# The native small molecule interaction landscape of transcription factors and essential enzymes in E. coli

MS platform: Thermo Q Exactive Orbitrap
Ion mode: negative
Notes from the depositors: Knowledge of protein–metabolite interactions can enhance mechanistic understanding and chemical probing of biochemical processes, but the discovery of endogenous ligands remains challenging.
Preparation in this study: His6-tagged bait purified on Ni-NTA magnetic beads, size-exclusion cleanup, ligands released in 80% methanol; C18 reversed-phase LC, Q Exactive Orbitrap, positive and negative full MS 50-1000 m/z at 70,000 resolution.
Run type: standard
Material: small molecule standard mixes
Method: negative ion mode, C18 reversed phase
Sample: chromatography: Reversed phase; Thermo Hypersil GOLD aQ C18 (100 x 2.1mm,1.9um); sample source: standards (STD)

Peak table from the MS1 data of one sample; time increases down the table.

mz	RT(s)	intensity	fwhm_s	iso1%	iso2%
250.063	284	1.3e5	9	-	-
171.138	284	2.5e6	5	11	-
301.097	284	5.0e5	6	-	-
244.963	284	4.4e5	129	-	-
238.953	284	4.0e5	184	-	-
431.054	284	2.2e5	6	-	-
522.800	284	1.6e5	107	-	-
287.118	284	1.4e5	5	-	-
460.871	284	1.3e5	96	-	-
403.059	284	1.2e5	5	-	-
291.196	287	2.1e5	6	-	-
293.212	288	2.4e5	6	-	-
308.891	290	1.9e5	186	-	-
260.941	291	1.2e6	188	13	-
424.869	291	3.4e5	120	-	-
380.877	291	1.7e5	126	-	-
622.802	291	1.6e5	95	24	-
590.827	291	1.2e5	87	-	-
390.899	292	1.2e6	137	18	54
490.828	292	6.1e5	120	-	-
474.851	292	5.7e5	110	24	-
269.212	292	4.7e5	17	18	-
310.923	292	3.4e5	176	19	20
280.911	292	2.6e5	149	-	-
534.818	292	1.8e5	104	-	-
664.776	293	1.4e5	90	-	-
383.280	295	2.2e5	11	21	-
347.169	295	1.2e5	6	-	-
297.243	296	1.6e6	7	20	-
165.040	296	1.2e5	4	-	-
250.144	297	3.0e5	5	-	-
292.913	298	1.8e5	176	-	-
381.113	298	1.3e5	6	-	-
299.222	298	1.1e5	10	-	-
271.227	299	2.8e5	11	18	-
277.922	299	2.6e5	160	-	-
439.118	299	1.2e5	7	-	-
205.159	300	1.3e5	5	-	-
185.154	303	2.7e7	6	12	1
315.112	303	4.7e6	6	13	-
